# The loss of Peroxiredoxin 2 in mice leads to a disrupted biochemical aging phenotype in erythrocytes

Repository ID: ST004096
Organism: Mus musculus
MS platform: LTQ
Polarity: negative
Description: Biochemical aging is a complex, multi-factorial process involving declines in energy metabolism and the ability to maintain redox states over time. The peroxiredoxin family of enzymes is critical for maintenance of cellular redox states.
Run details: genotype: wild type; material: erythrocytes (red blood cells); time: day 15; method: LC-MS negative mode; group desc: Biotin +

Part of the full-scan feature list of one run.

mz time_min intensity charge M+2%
216.3 5.65 3.9e3 - -
144.2 5.66 1.3e4 - -
193.1 5.66 1.0e4 - -
420.6 5.66 8.4e3 - -
337.1 5.66 5.5e3 - -
142.4 5.66 4.8e3 - -
288.3 5.67 8.4e3 - -
709.2 5.67 7.8e3 - -
389.3 5.67 5.2e3 - -
827.3 5.67 3.5e3 - -
506.0 5.67 7.3e3 - -
822.6 5.67 6.4e3 - -
667.6 5.67 4.9e3 - -
538.4 5.67 3.5e3 - -
680.4 5.67 3.4e3 - -
690.2 5.67 3.0e3 - -
548.3 5.68 1.1e4 - -
127.2 5.68 1.1e4 - -
863.3 5.68 1.1e4 - -
796.4 5.68 8.9e3 - -
845.4 5.68 8.5e3 - -
731.6 5.68 8.3e3 - -
230.2 5.68 8.1e3 - -
385.3 5.68 5.0e3 - -
437.5 5.68 4.8e3 - -
304.4 5.68 4.8e3 - -
749.5 5.68 4.0e3 - -
609.8 5.68 3.4e3 - -
309.4 5.69 1.5e4 - -
392.5 5.69 1.3e4 - -
466.3 5.69 5.4e3 - -
905.8 5.69 4.9e3 - -
741.6 5.69 4.6e3 - -
273.4 5.69 2.8e3 - -
804.5 5.69 1.3e4 - -
280.6 5.69 1.2e4 - -
519.5 5.69 8.7e3 - -
374.3 5.69 8.3e3 - -
310.4 5.69 6.2e3 - -
411.3 5.69 5.6e3 - -
